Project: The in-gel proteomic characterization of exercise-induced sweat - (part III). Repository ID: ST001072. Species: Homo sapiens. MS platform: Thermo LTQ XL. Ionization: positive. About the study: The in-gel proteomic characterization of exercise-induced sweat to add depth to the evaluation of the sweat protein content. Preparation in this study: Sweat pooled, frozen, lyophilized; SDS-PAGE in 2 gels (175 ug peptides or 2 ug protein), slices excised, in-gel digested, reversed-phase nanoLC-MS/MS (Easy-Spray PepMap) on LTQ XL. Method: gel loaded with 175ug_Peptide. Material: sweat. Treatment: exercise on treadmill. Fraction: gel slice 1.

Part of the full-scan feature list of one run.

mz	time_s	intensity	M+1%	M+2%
383.303	2744	3.1e4	-	-
1343.207	2744	3.1e4	235	-
530.236	2744	2.8e4	-	-
558.216	2744	2.8e4	-	-
576.242	2744	2.6e4	-	-
559.237	2744	2.4e4	-	-
442.231	2744	2.4e4	-	-
1103.583	2744	2.3e4	-	-
705.285	2744	2.2e4	-	-
774.870	2744	2.2e4	-	-
1073.588	2744	2.0e4	-	-
1118.583	2753	5.1e4	-	-
1118.784	2762	5.0e4	-	-
1293.642	2762	2.7e4	-	-
1146.847	2762	2.0e4	-	-
1146.568	2780	1.1e5	121	-
1107.083	2780	3.9e4	-	-
526.299	2780	3.8e4	-	-
385.257	2780	2.0e4	-	-
1253.670	2789	9.5e4	53	-
1140.586	2789	7.8e4	59	-
1192.549	2789	7.0e4	76	-
356.194	2789	4.4e4	-	-
1352.739	2789	3.4e4	-	-
1026.543	2789	2.5e4	-	-
397.282	2807	3.4e5	-	-
871.433	2807	3.2e5	45	-
1031.464	2807	1.8e5	44	-
1287.583	2807	1.5e5	-	-
1159.523	2807	1.4e5	-	-
383.241	2807	1.2e5	-	-
598.263	2807	1.0e5	-	-
626.258	2807	6.7e4	-	-
359.172	2807	2.5e4	-	-
1105.558	2807	2.1e4	-	-
1247.649	2807	2.1e4	-	-
1119.584	2816	3.5e4	-	-
1201.377	2825	2.8e4	-	-
1119.382	2825	2.5e4	-	-
1224.896	2835	1.9e4	-	-
